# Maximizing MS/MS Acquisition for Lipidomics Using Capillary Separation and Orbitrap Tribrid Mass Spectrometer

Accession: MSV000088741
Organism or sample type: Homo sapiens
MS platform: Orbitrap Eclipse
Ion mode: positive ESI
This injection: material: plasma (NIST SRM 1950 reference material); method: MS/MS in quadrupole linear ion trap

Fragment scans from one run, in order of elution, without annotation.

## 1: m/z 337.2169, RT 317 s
56.988 [0.98]
58.952 [0.34]
71.066 [0.16]
81.032 [0.52]
83.004 [0.20]
84.074 [0.26]
84.995 [0.19]
87.004 [0.60]
95.115 [0.27]
99.046 [0.20]
102.111 [1.00]
104.937 [0.21]
123.031 [0.91]
134.996 [0.18]
142.002 [0.21]
142.819 [0.20]
145.048 [0.29]
150.848 [0.16]
156.043 [0.22]
163.136 [0.16]
164.957 [0.24]
188.992 [0.19]
192.919 [0.25]
202.039 [0.43]
219.144 [0.25]
230.950 [0.49]
244.900 [0.23]
263.881 [0.24]
268.913 [0.38]
270.978 [0.23]
285.036 [0.16]
295.809 [0.16]
309.164 [0.18]
319.032 [0.23]
319.395 [0.20]
319.965 [0.19]

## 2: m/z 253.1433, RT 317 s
54.996 [0.17]
56.963 [0.47]
58.965 [0.12]
67.055 [0.09]
68.945 [0.24]
71.031 [0.18]
81.013 [0.17]
84.980 [0.19]
93.029 [0.11]
95.055 [0.26]
97.068 [0.20]
98.913 [0.86]
100.997 [0.09]
107.103 [0.17]
109.090 [0.19]
111.040 [0.14]
121.120 [0.10]
123.064 [0.32]
133.087 [0.09]
141.054 [0.50]
149.099 [0.11]
150.936 [0.14]
159.034 [0.13]
169.032 [0.12]
175.038 [0.10]
179.108 [0.27]
184.968 [0.15]
189.174 [0.09]
195.007 [0.13]
197.121 [1.00]
207.094 [0.12]
217.093 [0.17]
225.032 [0.22]
228.914 [0.16]
235.175 [0.12]
236.112 [0.17]

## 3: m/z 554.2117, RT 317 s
73.024 [0.21]
74.986 [0.07]
149.990 [0.11]
152.013 [0.07]
216.777 [0.07]
221.033 [0.27]
223.030 [0.71]
225.036 [0.30]
225.913 [0.16]
226.772 [0.17]
227.169 [0.24]
228.040 [0.34]
238.895 [0.20]
240.299 [0.15]
241.146 [1.00]
242.100 [0.33]
243.078 [0.29]
294.988 [0.11]
296.250 [0.09]
297.170 [0.19]
297.932 [0.16]
298.869 [0.17]
299.782 [0.07]
301.034 [0.25]
303.250 [0.09]
330.975 [0.13]
350.858 [0.07]
354.985 [0.18]
357.067 [0.13]
370.813 [0.07]
371.223 [0.08]
373.030 [0.23]
402.793 [0.10]
419.978 [0.09]
433.019 [0.11]
536.218 [0.15]

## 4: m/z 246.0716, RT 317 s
55.004 [0.38]
56.979 [0.12]
69.078 [0.60]
73.037 [0.21]
82.953 [0.18]
85.050 [0.31]
97.047 [0.17]
99.029 [0.58]
100.080 [0.16]
101.016 [0.67]
102.074 [0.66]
103.061 [0.17]
106.019 [0.12]
108.914 [0.12]
111.043 [0.25]
114.071 [0.15]
133.909 [0.13]
145.139 [0.14]
146.069 [0.12]
146.970 [0.15]
161.910 [0.32]
164.055 [1.00]
167.115 [0.10]
171.958 [0.10]
188.835 [0.24]
201.975 [0.37]
202.924 [0.11]
203.763 [0.25]
204.066 [0.48]
205.032 [0.88]
211.001 [0.13]
217.974 [0.21]
220.037 [0.11]
221.940 [0.45]
223.022 [0.53]
227.952 [0.21]

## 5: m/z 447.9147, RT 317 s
56.936 [0.08]
72.973 [0.25]
73.949 [0.08]
74.990 [0.16]
91.059 [0.11]
99.018 [1.00]
101.998 [0.12]
149.017 [0.24]
149.962 [0.15]
164.169 [0.07]
166.973 [0.17]
168.013 [0.14]
184.149 [0.17]
209.015 [0.67]
210.854 [0.29]
305.714 [0.08]
311.686 [0.08]
316.212 [0.10]
318.902 [0.13]
320.982 [0.26]
324.805 [0.10]
325.855 [0.09]
328.089 [0.08]
348.143 [0.08]
350.006 [0.07]
360.791 [0.21]
361.209 [0.19]
361.856 [0.79]
362.288 [0.24]
380.228 [0.08]
394.081 [0.09]
397.896 [0.10]
407.491 [0.22]
429.858 [0.08]
430.963 [0.08]
432.349 [0.10]

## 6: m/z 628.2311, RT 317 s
72.876 [0.21]
91.023 [0.17]
130.082 [0.23]
151.095 [0.41]
166.971 [0.61]
221.156 [0.45]
222.077 [0.63]
222.806 [0.42]
223.179 [0.27]
225.050 [1.00]
226.142 [0.37]
226.860 [0.89]
227.175 [0.77]
238.993 [0.73]
241.098 [0.96]
242.075 [0.58]
243.231 [0.20]
295.092 [0.63]
295.760 [0.19]
296.969 [0.79]
298.055 [0.27]
299.066 [0.45]
299.956 [0.26]
303.113 [0.18]
317.026 [0.22]
355.072 [0.42]
357.054 [0.27]
358.217 [0.26]
362.723 [0.22]
369.056 [0.21]
371.965 [0.42]
373.305 [0.25]
419.183 [0.23]
446.012 [0.33]
512.068 [0.17]
610.745 [0.17]

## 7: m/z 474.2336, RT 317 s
82.064 [0.08]
83.016 [0.11]
86.868 [0.18]
99.024 [0.10]
101.865 [0.12]
123.026 [0.40]
142.147 [0.14]
158.838 [0.10]
159.159 [0.15]
163.873 [0.16]
196.989 [0.11]
215.856 [0.21]
216.969 [0.08]
222.112 [0.08]
230.213 [0.07]
231.734 [0.18]
235.210 [0.07]
237.201 [0.14]
242.050 [0.08]
243.199 [0.14]
259.819 [0.13]
260.272 [1.00]
275.872 [0.09]
298.243 [0.07]
299.237 [0.13]
304.071 [0.07]
310.020 [0.08]
327.198 [0.10]
352.682 [0.09]
370.075 [0.34]
378.998 [0.18]
401.768 [0.16]
411.084 [0.09]
413.784 [0.16]
421.215 [0.12]
430.247 [0.14]

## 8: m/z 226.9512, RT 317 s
54.941 [1.00]
56.944 [0.03]
68.978 [0.02]
73.043 [0.19]
81.116 [0.02]
83.097 [0.58]
83.919 [0.03]
84.883 [0.18]
85.983 [0.03]
90.994 [0.72]
95.055 [0.02]
97.062 [0.02]
98.991 [0.03]
106.996 [0.03]
107.967 [0.03]
120.014 [0.03]
121.099 [0.05]
123.134 [0.03]
168.968 [0.02]
189.100 [0.02]
198.797 [0.02]
203.949 [0.02]
209.053 [0.04]
224.886 [0.04]

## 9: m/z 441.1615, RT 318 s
58.031 [0.04]
90.934 [0.03]
99.056 [1.00]
102.128 [0.24]
123.106 [0.05]
140.108 [0.12]
184.195 [0.08]
223.067 [0.02]
258.047 [0.05]
302.110 [0.03]
303.355 [0.04]
312.756 [0.02]
315.130 [0.04]
340.982 [0.04]
352.073 [0.38]
373.093 [0.02]
423.196 [0.03]

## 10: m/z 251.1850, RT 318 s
57.031 [0.44]
58.926 [1.00]
60.034 [0.36]
81.105 [0.06]
96.113 [0.09]
99.138 [0.21]
101.012 [0.29]
101.915 [0.07]
104.006 [0.08]
120.045 [0.17]
121.094 [0.14]
122.073 [0.07]
133.032 [0.07]
140.037 [0.25]
147.151 [0.09]
148.169 [0.12]
149.031 [0.42]
150.050 [0.18]
151.883 [0.12]
153.923 [0.06]
169.875 [0.17]
179.152 [0.15]
179.878 [0.22]
190.999 [0.07]
193.099 [0.07]
193.817 [0.07]
195.800 [0.12]
196.107 [0.67]
198.199 [0.12]
200.930 [0.46]
207.925 [0.15]
210.185 [0.07]
223.836 [0.14]
228.845 [0.54]
233.994 [0.27]
235.072 [0.50]

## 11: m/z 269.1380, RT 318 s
54.919 [0.23]
58.047 [0.13]
69.008 [0.13]
71.090 [0.45]
80.903 [0.20]
85.996 [0.19]
88.036 [0.11]
91.055 [0.09]
97.026 [0.07]
99.064 [1.00]
100.091 [0.63]
103.011 [0.14]
105.140 [0.06]
107.020 [0.10]
123.991 [0.22]
133.889 [0.07]
135.053 [0.08]
137.171 [0.07]
144.100 [0.06]
150.807 [0.09]
158.087 [0.50]
163.993 [0.83]
169.996 [0.18]
170.812 [0.07]
171.993 [0.07]
174.936 [0.07]
177.873 [0.06]
209.092 [0.12]
215.839 [0.14]
225.972 [0.07]
227.113 [0.10]
227.976 [0.25]
228.745 [0.15]
229.204 [0.07]
241.776 [0.12]
261.723 [0.05]

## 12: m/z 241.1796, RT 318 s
42.920 [0.15]
54.993 [0.84]
56.964 [1.00]
67.049 [0.17]
69.100 [0.76]
71.042 [0.38]
73.011 [0.21]
80.939 [0.22]
83.109 [0.52]
90.965 [0.96]
94.995 [0.30]
97.078 [0.71]
105.042 [0.54]
108.945 [0.21]
111.079 [0.29]
114.075 [0.25]
123.035 [0.39]
125.009 [0.20]
130.945 [0.17]
135.067 [0.36]
137.122 [0.16]
139.030 [0.16]
152.996 [0.15]
156.965 [0.33]
158.838 [0.29]
163.109 [0.14]
182.990 [0.17]
187.035 [0.17]
197.217 [0.15]
197.986 [0.14]
199.186 [0.15]
201.126 [0.16]
205.130 [0.22]
213.053 [0.24]
214.899 [0.18]
223.027 [0.40]

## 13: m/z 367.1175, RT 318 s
59.014 [0.09]
62.054 [0.04]
71.052 [0.03]
85.112 [0.04]
87.004 [0.08]
101.082 [1.00]
111.025 [0.04]
117.123 [0.04]
122.915 [0.05]
141.965 [0.03]
159.025 [0.05]
163.879 [0.04]
171.139 [0.04]
178.031 [0.04]
189.017 [0.04]
193.070 [0.04]
196.899 [0.03]
200.095 [0.04]
202.160 [0.03]
207.012 [0.03]
222.051 [0.04]
226.034 [0.12]
226.792 [0.04]
237.892 [0.07]
244.986 [0.13]
248.809 [0.06]
259.922 [0.04]
264.902 [0.07]
274.730 [0.03]
290.083 [0.04]
295.834 [0.03]
299.890 [0.03]
301.748 [0.04]
315.160 [0.08]
326.695 [0.03]
332.286 [0.03]

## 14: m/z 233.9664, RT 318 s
44.925 [0.12]
54.945 [0.10]
57.083 [0.06]
67.027 [0.04]
71.002 [0.07]
80.970 [0.02]
83.042 [0.07]
84.011 [0.09]
84.901 [0.28]
89.024 [0.12]
92.968 [0.08]
101.020 [0.11]
102.960 [0.02]
111.000 [0.50]
117.029 [0.05]
120.962 [0.02]
126.970 [0.04]
129.013 [0.14]
138.971 [0.02]
146.125 [0.02]
155.028 [0.73]
173.044 [1.00]
188.088 [0.03]
192.092 [0.02]
198.979 [0.12]
205.996 [0.04]
210.857 [0.21]
216.167 [0.03]
217.088 [0.92]
228.856 [0.03]

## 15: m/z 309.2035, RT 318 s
56.896 [0.12]
57.933 [0.02]
59.023 [1.00]
69.011 [0.02]
80.998 [0.06]
82.990 [0.05]
83.952 [0.03]
85.044 [0.03]
90.962 [0.09]
95.030 [0.03]
99.106 [0.04]
102.072 [0.07]
104.994 [0.02]
109.051 [0.03]
112.979 [0.03]
114.952 [0.03]
117.114 [0.07]
123.110 [0.07]
139.006 [0.03]
145.074 [0.02]
172.918 [0.03]
193.046 [0.02]
221.938 [0.02]
260.923 [0.03]
288.836 [0.03]
291.014 [0.03]

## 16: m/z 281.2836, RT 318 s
55.015 [0.09]
56.894 [0.81]
66.976 [0.09]
69.019 [0.27]
71.009 [0.27]
73.048 [0.79]
81.081 [0.35]
83.013 [0.43]
85.009 [0.31]
91.027 [1.00]
97.128 [0.23]
99.021 [0.10]
107.064 [0.17]
108.998 [0.61]
114.084 [0.19]
119.066 [0.13]
120.998 [0.16]
123.042 [0.13]
127.052 [0.10]
143.015 [0.09]
144.968 [0.15]
146.893 [0.11]
149.089 [0.23]
150.053 [0.25]
150.947 [0.52]
154.911 [0.10]
165.888 [0.09]
174.914 [0.18]
179.053 [0.20]
203.116 [0.11]
224.999 [0.12]
235.049 [0.15]
264.941 [0.28]
265.255 [0.25]
266.892 [0.91]
267.234 [0.45]

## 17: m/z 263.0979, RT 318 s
54.946 [0.49]
57.047 [0.47]
68.913 [0.25]
70.887 [0.15]
80.954 [0.67]
88.895 [0.15]
91.024 [0.24]
95.071 [0.30]
99.009 [0.21]
105.050 [0.24]
109.088 [0.49]
113.106 [0.22]
119.080 [0.34]
123.067 [0.35]
123.870 [0.21]
130.952 [0.19]
133.019 [0.28]
135.061 [0.24]
138.994 [0.22]
147.128 [0.17]
148.911 [0.18]
153.086 [0.16]
154.948 [0.22]
161.982 [0.18]
163.075 [0.16]
178.956 [0.23]
191.134 [0.16]
192.137 [0.18]
194.974 [0.61]
200.978 [0.18]
202.988 [1.00]
207.056 [0.35]
221.054 [0.17]
235.202 [0.34]
245.083 [0.77]
253.093 [0.16]

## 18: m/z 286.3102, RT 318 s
54.952 [0.09]
57.008 [1.00]
58.032 [0.20]
71.054 [0.17]
81.063 [0.29]
83.117 [0.37]
85.054 [0.51]
86.118 [0.33]
96.951 [0.09]
98.925 [0.28]
100.960 [0.11]
109.137 [0.21]
111.013 [0.28]
121.108 [0.12]
122.878 [0.20]
123.999 [0.10]
125.030 [0.12]
126.017 [0.08]
128.887 [0.08]
130.116 [0.08]
135.144 [0.08]
144.956 [0.29]
148.980 [0.08]
152.929 [0.09]
159.901 [0.10]
162.803 [0.10]
163.934 [0.09]
193.151 [0.10]
202.014 [0.23]
220.044 [0.09]
244.079 [0.24]
244.932 [0.11]
253.917 [0.10]
268.098 [0.12]
269.250 [0.12]
270.080 [0.21]

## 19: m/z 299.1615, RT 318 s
54.923 [0.28]
56.990 [0.62]
66.945 [0.18]
68.987 [0.24]
71.048 [0.17]
73.108 [0.09]
80.936 [0.22]
82.988 [0.32]
85.041 [0.10]
90.954 [0.25]
93.023 [0.09]
95.122 [0.27]
98.872 [0.11]
101.078 [0.20]
102.123 [0.11]
130.971 [0.11]
135.129 [0.10]
145.075 [0.18]
151.094 [0.11]
159.028 [0.09]
165.176 [0.11]
168.994 [0.16]
170.947 [0.17]
175.048 [0.11]
184.196 [0.09]
190.842 [0.10]
197.082 [0.14]
227.020 [0.17]
229.031 [0.18]
230.982 [0.48]
253.071 [0.14]
266.996 [0.11]
270.847 [0.17]
280.911 [0.64]
282.963 [1.00]
285.091 [0.11]

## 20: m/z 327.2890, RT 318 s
56.912 [0.10]
59.034 [0.04]
66.950 [0.05]
69.060 [0.03]
71.057 [0.02]
81.097 [0.04]
85.044 [0.03]
95.044 [0.09]
98.960 [1.00]
109.149 [0.03]
123.138 [0.04]
127.125 [0.02]
136.988 [0.03]
153.085 [0.19]
164.076 [0.05]
170.987 [0.04]
174.869 [0.10]
175.181 [0.04]
205.241 [0.03]
215.137 [0.05]
227.987 [0.03]
229.117 [0.05]
233.043 [0.27]
250.752 [0.05]
251.173 [0.16]
282.014 [0.02]
309.124 [0.07]

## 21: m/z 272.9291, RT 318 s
55.004 [0.27]
56.943 [0.42]
67.015 [0.20]
68.911 [0.17]
70.880 [0.28]
81.002 [0.21]
90.926 [0.74]
97.000 [0.19]
98.891 [0.26]
105.110 [0.21]
109.080 [0.15]
119.027 [0.23]
121.117 [0.31]
124.117 [0.24]
134.980 [0.34]
142.924 [0.70]
145.110 [0.34]
147.087 [0.21]
148.986 [0.29]
159.078 [0.33]
163.980 [0.22]
165.127 [0.37]
170.932 [0.27]
175.069 [0.46]
187.138 [0.39]
189.050 [0.16]
201.171 [0.18]
203.089 [0.35]
213.020 [0.23]
214.793 [0.63]
215.247 [0.24]
216.982 [0.17]
222.956 [0.22]
231.870 [0.28]
245.062 [1.00]
255.041 [0.57]

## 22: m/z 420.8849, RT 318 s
80.996 [0.87]
91.001 [0.89]
123.009 [0.65]
143.135 [0.23]
147.010 [0.14]
159.142 [0.25]
165.912 [0.16]
170.996 [0.20]
172.143 [0.15]
193.185 [0.16]
199.127 [0.15]
201.836 [0.59]
204.047 [0.30]
216.018 [0.25]
216.940 [0.73]
226.916 [1.00]
234.203 [0.24]
245.221 [0.19]
246.977 [0.20]
265.029 [0.21]
283.231 [0.18]
284.863 [0.68]
297.889 [0.27]
302.740 [0.21]
303.284 [0.21]
304.831 [0.60]
311.191 [0.16]
321.063 [0.31]
323.013 [0.20]
334.293 [0.24]
341.105 [0.25]
350.728 [0.14]
352.757 [0.35]
361.018 [0.17]
363.229 [0.44]
370.829 [0.32]

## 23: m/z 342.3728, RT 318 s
57.013 [1.00]
71.065 [0.24]
73.072 [0.20]
74.001 [0.13]
83.093 [0.25]
84.942 [0.40]
87.026 [0.08]
91.039 [0.42]
91.885 [0.08]
96.021 [0.19]
99.079 [0.73]
100.058 [0.34]
121.131 [0.07]
122.983 [0.22]
125.124 [0.14]
135.083 [0.09]
138.120 [0.10]
142.003 [0.11]
153.110 [0.14]
154.834 [0.07]
162.054 [0.07]
164.898 [0.15]
177.203 [0.08]
200.820 [0.07]
202.161 [0.20]
215.125 [0.08]
219.172 [0.07]
260.028 [0.10]
270.117 [0.10]
280.170 [0.09]
281.172 [0.10]
299.814 [0.20]
300.257 [0.14]
307.199 [0.07]
324.077 [0.14]
326.119 [0.13]

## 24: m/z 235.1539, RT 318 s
54.927 [0.01]
56.954 [0.45]
59.011 [0.01]
69.033 [0.03]
81.002 [0.04]
83.966 [0.01]
84.923 [0.01]
86.084 [0.09]
95.042 [0.03]
99.115 [0.01]
101.039 [0.03]
102.078 [0.12]
106.998 [0.01]
109.075 [0.02]
112.102 [0.01]
120.964 [0.01]
123.097 [0.09]
133.144 [0.01]
135.178 [0.02]
136.945 [0.01]
146.940 [0.02]
159.055 [0.01]
161.163 [0.01]
174.141 [0.01]
175.168 [0.01]
177.081 [0.02]
179.109 [0.44]
189.031 [0.01]
193.234 [0.01]
217.098 [0.02]
218.058 [0.01]
235.155 [1.00]

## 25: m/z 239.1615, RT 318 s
54.939 [0.07]
56.930 [0.19]
70.088 [0.09]
72.047 [0.08]
72.986 [0.15]
73.962 [0.08]
83.094 [0.15]
86.004 [0.40]
89.026 [0.23]
90.918 [0.53]
92.064 [0.26]
94.940 [0.07]
96.112 [0.11]
97.136 [0.09]
98.952 [0.42]
103.076 [0.07]
105.101 [0.06]
106.008 [0.09]
111.069 [0.06]
116.982 [0.33]
123.957 [0.11]
125.027 [0.12]
133.104 [0.10]
134.936 [0.09]
150.057 [0.07]
155.830 [0.17]
158.061 [0.31]
162.882 [0.10]
167.920 [0.12]
183.977 [0.07]
197.833 [0.07]
201.174 [0.06]
211.000 [0.11]
212.114 [0.12]
214.064 [0.22]
222.000 [1.00]

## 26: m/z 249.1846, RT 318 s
56.978 [0.25]
57.937 [0.39]
58.962 [0.11]
70.951 [0.14]
81.105 [0.69]
84.080 [0.67]
85.068 [0.21]
86.910 [0.22]
91.007 [0.14]
99.008 [0.85]
101.011 [0.50]
102.126 [0.36]
105.121 [0.13]
109.031 [0.14]
115.040 [0.40]
122.997 [0.29]
140.124 [0.10]
144.128 [0.10]
144.952 [1.00]
159.053 [0.40]
161.057 [0.12]
162.114 [0.20]
176.049 [0.10]
178.189 [0.10]
194.133 [0.34]
198.863 [0.19]
202.113 [0.89]
203.927 [0.39]
206.043 [0.19]
216.081 [0.10]
221.857 [0.10]
224.968 [0.22]
226.741 [0.29]
227.064 [0.31]
231.785 [0.10]
232.121 [0.59]

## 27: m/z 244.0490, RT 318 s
54.912 [0.06]
55.976 [0.02]
57.037 [0.02]
82.970 [0.05]
84.107 [0.11]
84.965 [0.04]
86.103 [0.02]
95.061 [0.02]
98.999 [0.04]
100.048 [0.05]
102.086 [0.04]
109.092 [0.02]
115.101 [0.02]
126.160 [0.03]
145.035 [0.09]
162.994 [0.03]
164.970 [0.02]
165.888 [0.03]
202.103 [0.08]
204.007 [1.00]
217.075 [0.02]
222.019 [0.69]
226.988 [0.04]

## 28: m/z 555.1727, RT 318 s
166.964 [0.66]
194.835 [0.61]
216.081 [0.76]
216.906 [0.34]
223.169 [1.00]
224.067 [0.70]
226.887 [0.43]
229.012 [0.88]
230.277 [0.52]
230.861 [0.43]
238.797 [0.64]
239.236 [0.41]
240.990 [0.98]
255.146 [0.37]
280.825 [0.50]
295.183 [0.42]
299.119 [0.88]
299.873 [0.58]
300.277 [0.45]
301.170 [0.62]
302.166 [0.48]
308.795 [0.35]
341.094 [0.59]
345.213 [0.34]
355.174 [0.62]
355.791 [0.53]
357.791 [0.41]
400.919 [0.35]
418.835 [0.82]
419.783 [0.44]
426.733 [0.40]
440.740 [0.45]
443.219 [0.60]
454.518 [0.36]
493.341 [0.36]
538.277 [0.44]

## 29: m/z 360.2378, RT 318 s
54.919 [0.04]
56.954 [0.04]
62.030 [0.05]
71.003 [0.05]
73.035 [0.10]
80.939 [0.10]
90.926 [0.06]
98.992 [0.70]
99.956 [0.27]
101.103 [0.29]
102.078 [0.74]
103.100 [0.08]
104.993 [0.10]
115.147 [0.20]
115.982 [0.05]
123.130 [0.37]
127.017 [0.06]
128.142 [0.08]
128.981 [0.08]
142.090 [0.19]
144.075 [0.04]
158.848 [0.10]
161.927 [0.06]
163.014 [1.00]
164.091 [0.05]
175.987 [0.21]
216.100 [0.52]
218.777 [0.05]
219.107 [0.09]
260.164 [0.27]
263.944 [0.05]
270.837 [0.06]
271.253 [0.10]
300.210 [0.05]
324.251 [0.07]
342.255 [0.05]

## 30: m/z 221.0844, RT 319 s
54.894 [0.02]
57.080 [0.04]
59.054 [0.02]
73.004 [0.17]
74.024 [0.03]
75.064 [0.06]
83.032 [0.02]
84.990 [0.03]
88.994 [0.03]
91.092 [0.21]
92.090 [0.04]
93.090 [0.09]
95.066 [0.03]
98.950 [0.03]
100.098 [0.05]
109.084 [0.04]
120.985 [0.04]
145.070 [0.02]
148.947 [1.00]
176.913 [0.05]
179.029 [0.07]
205.016 [0.25]
209.044 [0.11]
210.935 [0.03]

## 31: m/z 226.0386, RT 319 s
52.952 [0.03]
57.037 [0.10]
66.981 [0.03]
68.980 [0.11]
70.984 [0.02]
78.990 [0.36]
81.048 [0.93]
93.029 [0.03]
95.108 [0.08]
97.127 [0.05]
99.132 [0.06]
100.092 [0.02]
101.135 [0.05]
104.998 [1.00]
109.121 [0.06]
116.949 [0.03]
118.974 [0.02]
120.995 [0.02]
123.050 [0.04]
124.994 [0.02]
146.976 [0.12]
149.042 [0.03]
151.007 [0.03]
161.008 [0.02]
165.125 [0.02]
168.815 [0.03]
179.005 [0.03]
183.201 [0.03]
197.022 [0.23]
201.868 [0.02]
209.060 [0.03]
211.139 [0.03]
214.941 [0.04]

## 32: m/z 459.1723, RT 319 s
72.984 [0.19]
81.036 [0.07]
91.042 [0.15]
101.873 [0.06]
123.167 [0.41]
144.981 [0.07]
149.061 [0.22]
150.155 [0.13]
159.018 [0.18]
167.081 [0.36]
168.008 [0.24]
215.992 [1.00]
221.079 [0.26]
222.082 [0.22]
224.873 [0.40]
225.221 [0.18]
226.080 [0.38]
226.875 [0.05]
227.204 [0.08]
228.068 [0.07]
239.089 [0.44]
240.034 [0.32]
246.128 [0.77]
271.936 [0.09]
284.724 [0.08]
285.865 [0.08]
296.094 [0.19]
298.283 [0.05]
299.052 [0.29]
300.054 [0.67]
300.762 [0.05]
313.273 [0.06]
320.082 [0.06]
359.889 [0.13]
360.200 [0.24]
370.187 [0.14]

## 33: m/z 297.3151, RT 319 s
42.958 [0.03]
54.935 [0.32]
56.982 [0.30]
69.035 [0.12]
71.095 [0.06]
72.994 [0.20]
73.874 [0.05]
75.021 [0.06]
78.997 [0.02]
81.022 [0.23]
83.102 [0.12]
85.068 [0.07]
86.915 [0.03]
90.990 [0.23]
92.066 [0.04]
93.064 [0.09]
97.044 [0.08]
99.003 [0.03]
107.075 [0.04]
109.021 [0.03]
123.014 [0.04]
125.060 [0.05]
135.104 [0.03]
137.098 [0.04]
153.124 [0.03]
173.092 [0.02]
225.052 [0.38]
226.134 [0.10]
226.996 [1.00]
228.887 [0.12]
265.045 [0.04]
267.030 [0.03]
278.973 [0.03]
279.346 [0.03]
280.950 [0.09]
283.031 [0.14]

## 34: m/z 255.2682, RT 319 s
54.914 [0.54]
57.028 [1.00]
69.054 [0.51]
71.061 [0.58]
80.923 [0.30]
83.067 [0.57]
84.979 [0.34]
93.117 [0.15]
95.002 [0.46]
97.125 [0.47]
99.052 [0.42]
107.111 [0.14]
109.021 [0.26]
111.111 [0.24]
113.011 [0.19]
114.119 [0.28]
114.875 [0.09]
128.877 [0.11]
131.061 [0.17]
133.176 [0.18]
135.093 [0.33]
137.025 [0.09]
139.104 [0.12]
142.063 [0.66]
149.073 [0.15]
159.089 [0.25]
167.020 [0.11]
172.996 [0.21]
183.140 [0.12]
184.968 [0.17]
191.028 [0.13]
195.134 [0.13]
208.919 [0.10]
211.018 [0.10]
212.814 [0.19]
213.169 [0.21]

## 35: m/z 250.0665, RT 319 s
54.927 [0.30]
56.917 [0.43]
58.042 [0.58]
59.000 [0.33]
66.982 [0.12]
71.009 [0.12]
81.040 [0.85]
84.046 [0.55]
87.023 [0.21]
90.889 [0.30]
95.022 [0.20]
99.105 [0.73]
101.101 [0.49]
102.062 [0.57]
105.065 [0.22]
109.009 [0.15]
114.960 [0.35]
119.063 [0.17]
123.039 [0.67]
140.163 [0.19]
144.982 [0.49]
147.057 [0.18]
159.001 [0.42]
177.064 [0.12]
178.013 [0.12]
194.008 [0.57]
202.127 [1.00]
204.001 [0.99]
206.023 [0.24]
216.008 [0.23]
221.976 [0.30]
224.901 [0.33]
226.847 [0.83]
229.801 [0.11]
231.910 [0.57]
232.269 [0.58]

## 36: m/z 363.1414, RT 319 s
56.992 [0.75]
57.908 [0.24]
81.039 [0.14]
83.990 [0.03]
91.028 [0.73]
97.131 [0.06]
99.091 [0.19]
102.080 [0.23]
103.119 [0.04]
123.132 [0.29]
124.100 [0.08]
140.013 [0.06]
142.937 [0.09]
149.067 [1.00]
158.922 [0.34]
165.024 [0.06]
166.937 [0.04]
184.155 [0.08]
202.100 [0.24]
205.942 [0.03]
212.167 [0.05]
215.053 [0.05]
234.921 [0.04]
239.909 [0.20]
250.948 [0.20]
268.971 [0.08]
283.914 [0.05]
294.805 [0.05]
295.370 [0.04]
304.866 [0.05]
312.710 [0.04]
313.205 [0.22]
326.142 [0.04]
327.215 [0.04]
341.959 [0.04]
345.227 [0.05]

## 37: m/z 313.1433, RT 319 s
54.931 [1.00]
56.920 [0.52]
61.916 [0.20]
69.001 [0.15]
71.045 [0.26]
81.038 [0.76]
82.074 [0.26]
83.021 [0.13]
83.983 [0.16]
85.049 [0.16]
91.073 [0.87]
91.940 [0.41]
93.077 [0.19]
97.041 [0.16]
98.939 [0.27]
101.081 [0.13]
123.108 [0.83]
139.031 [0.51]
142.901 [0.25]
145.004 [0.29]
148.925 [0.77]
149.979 [0.20]
151.098 [0.25]
185.152 [0.30]
189.106 [0.15]
193.095 [0.66]
202.077 [0.56]
203.148 [0.67]
225.181 [0.37]
226.154 [0.83]
226.966 [0.16]
246.132 [0.59]
246.989 [0.18]
265.125 [0.24]
269.077 [0.16]
302.184 [0.12]

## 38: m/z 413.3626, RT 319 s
56.987 [0.23]
57.969 [0.13]
71.078 [0.32]
83.073 [0.10]
85.013 [0.28]
101.004 [0.12]
102.016 [0.15]
102.931 [0.08]
110.989 [0.22]
114.846 [0.10]
123.167 [0.12]
129.008 [0.29]
140.115 [0.06]
166.085 [0.06]
171.059 [0.21]
176.904 [0.07]
184.059 [0.30]
189.046 [0.26]
202.126 [0.18]
221.880 [0.10]
233.031 [0.10]
234.030 [0.14]
272.049 [0.14]
285.135 [0.13]
291.751 [0.09]
296.831 [0.06]
301.171 [1.00]
302.084 [0.08]
307.348 [0.06]
313.082 [0.07]
313.727 [0.14]
318.859 [0.06]
338.248 [0.07]
339.375 [0.15]
390.403 [0.09]
395.361 [0.16]

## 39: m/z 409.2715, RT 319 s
56.934 [0.30]
69.065 [0.15]
84.025 [0.12]
90.975 [0.19]
100.974 [0.31]
123.031 [0.26]
142.084 [0.09]
142.861 [0.09]
159.087 [0.09]
161.183 [0.12]
183.230 [0.12]
199.972 [0.07]
202.239 [0.17]
202.901 [0.08]
215.158 [0.10]
217.003 [0.09]
225.238 [0.21]
228.971 [1.00]
255.032 [0.09]
268.883 [0.09]
269.861 [0.11]
271.063 [0.68]
272.798 [0.35]
279.143 [0.11]
286.219 [0.11]
303.341 [0.09]
304.869 [0.12]
327.943 [0.08]
328.772 [0.10]
329.115 [0.08]
340.921 [0.08]
348.053 [0.11]
349.153 [0.17]
363.195 [0.11]
376.824 [0.12]
391.186 [0.33]

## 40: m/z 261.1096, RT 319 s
57.030 [0.33]
66.922 [0.14]
70.931 [0.14]
80.914 [0.32]
83.103 [0.15]
93.130 [0.09]
101.015 [0.10]
101.958 [0.11]
107.088 [0.11]
111.087 [0.12]
115.145 [0.11]
121.066 [0.09]
123.084 [0.15]
135.094 [0.16]
137.046 [0.13]
144.955 [0.14]
148.940 [0.44]
158.936 [0.24]
159.949 [0.43]
162.913 [0.11]
165.989 [0.10]
175.045 [0.10]
187.080 [0.16]
189.010 [0.12]
189.926 [0.11]
201.015 [0.23]
203.082 [0.16]
205.253 [0.10]
206.860 [0.14]
215.092 [0.28]
218.952 [0.53]
219.966 [0.10]
225.109 [0.14]
233.269 [0.24]
237.834 [0.12]
243.009 [1.00]
